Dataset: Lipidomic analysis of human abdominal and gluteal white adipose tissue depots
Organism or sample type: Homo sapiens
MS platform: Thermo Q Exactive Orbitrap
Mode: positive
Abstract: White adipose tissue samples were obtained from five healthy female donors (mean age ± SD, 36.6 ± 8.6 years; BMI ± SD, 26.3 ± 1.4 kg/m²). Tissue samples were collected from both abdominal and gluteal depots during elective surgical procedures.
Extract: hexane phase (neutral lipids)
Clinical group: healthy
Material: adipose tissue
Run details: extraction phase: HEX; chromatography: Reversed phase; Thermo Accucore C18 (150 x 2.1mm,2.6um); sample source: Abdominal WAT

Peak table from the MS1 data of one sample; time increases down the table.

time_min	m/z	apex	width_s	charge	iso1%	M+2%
7.83	780.672	5.6e4	50	-	-	-
7.88	433.366	3.4e5	11	-	-	-
7.88	352.358	1.1e5	27	-	-	-
7.88	545.383	7.9e4	16	-	-	-
7.88	698.594	6.2e4	138	-	-	-
7.88	666.453	5.9e4	13	-	-	-
7.92	540.427	4.7e5	27	1	35	-
7.92	739.629	7.8e4	285	-	-	-
7.92	337.236	6.6e4	122	-	-	-
7.92	409.273	6.4e4	90	-	-	-
7.97	328.257	9.5e4	50	-	-	-
7.97	907.778	5.8e4	27	-	-	-
8.01	372.067	8.2e4	167	-	-	-
8.01	558.474	7.8e4	24	-	-	-
8.01	499.080	7.1e4	82	-	-	-
8.01	269.175	6.6e4	99	-	-	-
8.01	371.280	6.3e4	167	-	-	-
8.01	261.093	5.7e4	45	-	-	-
8.01	274.275	5.6e4	21	-	-	-
8.06	850.253	1.0e6	11	1	77	65
8.06	355.285	8.7e5	32	1	21	-
8.06	694.461	5.5e5	11	-	-	-
8.06	530.443	3.0e5	29	1	39	-
8.06	546.490	1.8e5	27	-	-	-
8.06	911.660	8.1e4	16	-	-	-
8.06	513.389	7.1e4	117	-	-	-
8.06	458.349	6.7e4	144	-	-	-
8.06	616.461	6.4e4	35	-	-	-
8.06	443.833	6.2e4	72	-	-	-
8.06	302.233	5.4e4	27	-	-	-
8.10	655.572	7.7e4	266	-	-	-
8.10	528.427	6.9e4	32	-	-	-
8.10	792.673	6.4e4	72	-	-	-
8.14	626.217	1.5e6	21	1	54	35
8.14	467.318	3.2e5	16	-	-	-
8.14	445.336	1.1e5	21	-	-	-
8.14	371.102	1.0e5	24	-	-	-
8.14	513.337	7.7e4	19	-	-	-
8.14	479.263	5.7e4	27	-	-	-
8.19	865.770	6.7e4	35	-	-	-
8.19	349.061	6.4e4	48	-	-	-
8.19	271.191	5.8e4	24	-	-	-
8.23	497.362	3.0e5	35	1	34	-
8.28	475.380	2.4e5	37	1	30	-
8.28	476.309	8.7e4	178	-	-	-
8.28	906.847	6.7e4	61	-	-	-
8.28	391.830	6.1e4	56	-	-	-
8.28	668.547	5.8e4	45	-	-	-
8.28	725.613	5.3e4	21	-	-	-
8.32	576.467	4.1e5	21	1	35	-
8.32	569.365	2.5e5	21	1	36	-
8.32	504.322	5.5e4	21	-	-	-
8.37	344.244	6.3e4	98	-	-	-
8.41	569.387	3.6e5	19	1	33	-
8.41	564.431	2.9e5	16	1	29	-
8.41	372.137	1.2e5	435	-	-	-
8.41	585.360	9.3e4	13	-	-	-
8.41	592.462	7.5e4	11	-	-	-
8.41	645.468	6.8e4	43	-	-	-
8.41	429.261	6.2e4	35	-	-	-
8.41	532.883	5.2e4	19	-	-	-
8.45	933.777	1.1e6	11	1	62	22
8.45	978.835	2.6e5	11	1	68	-
8.45	971.733	1.9e5	11	-	-	-
8.45	1192.807	1.8e5	13	-	-	-
8.45	836.771	6.8e4	85	-	-	-
8.45	638.473	6.6e4	27	-	-	-
8.50	907.779	5.8e4	29	-	-	-
8.50	513.420	5.8e4	64	-	-	-
8.54	395.332	2.7e5	11	-	-	-
8.54	740.640	7.2e4	192	-	-	-
8.54	287.242	5.3e4	48	-	-	-
8.54	585.530	4.9e4	29	-	-	-
8.59	494.567	1.7e5	27	1	34	-
8.59	317.116	7.4e4	90	-	-	-
8.59	314.278	5.4e4	27	-	-	-
8.68	698.500	1.0e5	11	-	-	-
8.68	332.280	5.2e4	32	-	-	-
8.68	491.113	4.8e4	21	-	-	-
8.72	598.446	7.5e4	186	-	-	-
8.72	611.546	6.4e4	96	-	-	-
8.72	594.447	6.3e4	35	-	-	-
8.72	792.710	5.9e4	37	-	-	-
8.72	494.831	5.1e4	27	-	-	-
8.77	409.311	6.3e5	11	1	34	-
8.77	511.378	9.8e4	29	-	-	-
8.77	373.901	6.3e4	77	-	-	-
8.81	422.343	2.9e5	11	-	-	-
8.85	315.273	5.8e4	32	-	-	-
8.90	438.348	4.0e5	13	-	-	-
8.90	342.870	5.1e4	27	-	-	-
8.94	469.367	1.2e5	11	-	-	-
8.94	439.873	5.8e4	13	-	-	-
8.99	452.235	6.4e4	19	-	-	-
8.99	528.427	6.1e4	43	-	-	-
8.99	261.093	5.7e4	35	-	-	-
8.99	616.461	5.7e4	21	-	-	-
8.99	325.238	5.4e4	29	-	-	-
9.03	346.881	6.3e4	93	-	-	-
9.03	261.222	6.2e4	61	-	-	-
9.03	692.836	4.9e4	13	-	-	-
9.08	924.272	6.6e5	11	1	81	78
9.08	607.393	3.5e5	8	-	-	-
9.08	449.361	7.2e4	19	-	-	-
9.08	385.155	6.7e4	80	-	-	-
9.08	349.061	6.4e4	29	-	-	-
9.08	391.108	5.6e4	21	-	-	-
9.12	402.359	5.9e4	96	-	-	-
9.12	453.167	5.3e4	32	-	-	-
9.16	586.440	3.2e5	11	-	-	-
9.25	640.589	2.8e5	24	1	46	-
9.25	419.248	1.2e5	346	-	-	-
9.25	726.024	6.9e4	53	-	-	-
9.25	446.889	6.0e4	56	-	-	-
9.25	479.263	5.6e4	56	-	-	-
9.30	647.424	6.6e5	11	1	43	-
9.30	738.524	4.6e5	11	-	-	-
9.30	558.474	2.4e5	21	-	-	-
9.30	383.316	2.3e5	19	-	-	-
9.30	356.289	1.7e5	24	-	-	-
9.30	514.878	6.7e4	117	-	-	-
9.30	476.359	6.3e4	80	-	-	-
9.30	385.235	5.5e4	19	-	-	-
9.34	700.236	1.7e6	13	1	62	48
9.34	547.401	7.8e5	11	-	-	-
9.34	569.383	5.4e5	11	-	-	-
9.34	710.492	3.5e5	11	-	-	-
9.34	715.448	2.8e5	11	-	-	-
9.34	592.459	2.0e5	11	-	-	-
9.34	503.413	7.4e4	45	-	-	-
9.34	645.469	7.2e4	40	-	-	-
9.34	520.334	5.6e4	48	-	-	-
9.34	391.830	5.6e4	16	-	-	-
9.39	255.196	7.9e4	120	-	-	-
9.39	865.770	7.8e4	125	-	-	-
9.39	836.736	7.7e4	66	-	-	-
9.39	328.322	7.1e4	112	-	-	-
9.39	472.364	7.0e4	48	-	-	-
9.39	371.102	6.7e4	13	-	-	-
9.39	638.474	6.2e4	40	-	-	-
9.39	272.223	6.0e4	13	-	-	-
9.43	554.480	1.6e5	11	-	-	-
9.43	559.435	1.5e5	16	-	-	-
9.43	270.280	9.6e4	117	-	-	-
9.43	485.362	7.5e4	35	-	-	-
9.43	782.651	6.2e4	16	-	-	-
9.43	642.473	6.2e4	66	-	-	-
9.47	536.167	1.1e6	19	1	50	28
9.47	674.413	7.9e4	181	-	-	-
9.47	325.201	6.6e4	130	-	-	-
9.47	495.835	6.4e4	117	-	-	-
9.47	754.656	6.3e4	138	-	-	-
9.52	429.374	1.4e6	16	-	-	-
9.52	445.369	7.1e5	13	1	28	-
9.52	468.338	5.5e5	11	-	-	-
9.52	535.401	3.4e5	13	-	-	-
9.52	493.391	1.5e5	13	-	-	-
9.52	412.854	7.4e4	128	-	-	-
9.52	474.344	6.6e4	88	-	-	-
9.52	363.229	6.2e4	35	-	-	-
9.52	752.605	6.1e4	24	-	-	-
9.52	429.123	5.9e4	21	-	-	-
9.52	780.671	5.6e4	48	-	-	-
9.56	607.393	4.7e5	11	-	-	-
9.56	623.454	6.0e4	77	-	-	-
9.56	490.871	5.7e4	72	-	-	-
9.61	554.419	6.3e4	19	-	-	-
9.61	433.366	6.2e4	16	-	-	-
9.61	269.176	5.8e4	37	-	-	-
9.61	262.889	4.9e4	16	-	-	-
9.65	652.553	8.8e4	200	-	-	-
9.65	494.831	6.7e4	35	-	-	-
9.65	315.254	6.2e4	40	-	-	-
9.65	513.420	6.0e4	45	-	-	-
9.65	615.489	5.8e4	32	-	-	-
9.70	624.522	1.2e5	37	-	-	-
9.70	766.621	6.5e4	43	-	-	-
9.78	539.409	2.5e5	35	1	43	-
9.78	562.485	1.0e5	35	-	-	-
9.78	528.426	6.4e4	32	-	-	-
9.83	570.476	1.3e5	13	-	-	-
9.83	575.430	1.2e5	16	-	-	-
9.83	598.507	8.3e4	50	-	-	-
9.83	660.488	5.4e4	19	-	-	-
9.87	644.494	6.2e4	93	-	-	-
9.87	555.383	5.7e4	19	-	-	-
9.92	580.496	1.2e5	13	-	-	-
9.92	692.482	1.2e5	11	-	-	-
9.92	363.294	6.5e4	43	-	-	-
9.96	596.490	3.5e5	16	-	-	-
9.96	601.445	2.1e5	24	-	-	-
9.96	647.424	1.5e5	21	-	-	-
9.96	328.082	1.1e5	354	-	-	-
9.96	758.572	9.7e4	43	-	-	-
9.96	391.108	5.8e4	40	-	-	-
9.96	475.311	5.2e4	19	-	-	-
10.01	522.599	2.4e5	40	1	36	-
10.01	290.867	1.3e5	641	-	-	-
10.01	552.433	9.2e4	11	-	-	-
10.01	273.186	8.8e4	181	-	-	-
